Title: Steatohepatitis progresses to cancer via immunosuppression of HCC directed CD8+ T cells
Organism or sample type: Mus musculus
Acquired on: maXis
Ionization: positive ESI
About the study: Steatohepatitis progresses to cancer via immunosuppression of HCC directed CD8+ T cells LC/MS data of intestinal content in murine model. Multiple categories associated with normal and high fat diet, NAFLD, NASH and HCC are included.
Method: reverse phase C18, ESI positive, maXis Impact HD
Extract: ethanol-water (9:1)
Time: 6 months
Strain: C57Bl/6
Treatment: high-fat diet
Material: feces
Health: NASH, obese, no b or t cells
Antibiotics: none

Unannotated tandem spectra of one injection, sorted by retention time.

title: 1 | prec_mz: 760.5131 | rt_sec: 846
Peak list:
[101.069,11]
[148.004,85]
[150.005,8]
[335.187,8]
[395.261,17]
[482.291,11]
[484.242,10]
[502.263,56]
[503.265,21]
[520.270,38]
[742.494,9]
[757.540,10]
[757.619,9]
[760.512,100]
END

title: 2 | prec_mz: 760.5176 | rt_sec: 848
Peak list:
[148.006,92]
[150.000,7]
[347.851,8]
[395.264,16]
[430.688,8]
[451.363,7]
[484.245,7]
[502.263,55]
[503.260,18]
[520.270,43]
[521.291,15]
[742.502,18]
[757.508,10]
[760.516,100]
END

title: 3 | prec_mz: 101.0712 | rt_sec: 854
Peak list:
[100.076,12]
[100.112,4]
[101.072,100]
[101.296,3]
END

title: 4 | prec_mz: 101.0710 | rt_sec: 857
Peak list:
[79.995,3]
[101.071,100]
END

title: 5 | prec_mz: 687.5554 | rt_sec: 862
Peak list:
[176.044,2]
[520.073,3]
[613.509,3]
[634.502,3]
[673.957,2]
[683.200,2]
[683.562,2]
[684.176,3]
[684.578,7]
[685.445,5]
[685.516,4]
[685.560,7]
[685.601,3]
[687.554,100]
END

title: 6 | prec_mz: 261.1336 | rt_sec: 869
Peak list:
[90.974,8]
[91.979,9]
[161.097,11]
[220.167,9]
[221.165,8]
[228.894,7]
[230.132,13]
[244.122,8]
[261.130,100]
END

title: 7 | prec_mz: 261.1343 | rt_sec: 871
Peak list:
[90.975,20]
[164.110,10]
[177.012,13]
[194.018,10]
[240.876,8]
[251.904,9]
[261.132,100]
END

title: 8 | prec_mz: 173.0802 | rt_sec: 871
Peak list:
[106.066,5]
[130.060,13]
[133.931,6]
[173.081,100]
END

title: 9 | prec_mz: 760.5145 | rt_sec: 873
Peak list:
[101.071,22]
[148.006,100]
[149.008,11]
[395.255,10]
[396.262,9]
[484.246,14]
[502.263,41]
[503.262,15]
[504.263,9]
[520.276,32]
[521.285,12]
[693.570,6]
[694.575,6]
[760.520,80]
END

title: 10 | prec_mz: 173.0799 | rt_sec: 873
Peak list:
[87.045,9]
[134.091,7]
[173.080,100]
END

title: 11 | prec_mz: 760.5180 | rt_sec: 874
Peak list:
[101.071,52]
[102.114,6]
[148.005,100]
[395.261,9]
[396.260,7]
[480.288,7]
[484.250,10]
[502.263,34]
[503.260,14]
[520.269,41]
[521.274,11]
[633.479,6]
[757.588,7]
[760.517,78]
END

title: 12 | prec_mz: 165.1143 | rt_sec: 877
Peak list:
[80.950,12]
[84.043,8]
[107.082,9]
[119.976,8]
[124.087,26]
[125.081,10]
[125.109,8]
[126.079,9]
[132.082,6]
[137.103,9]
[148.092,31]
[149.061,8]
[149.086,12]
[165.117,100]
END
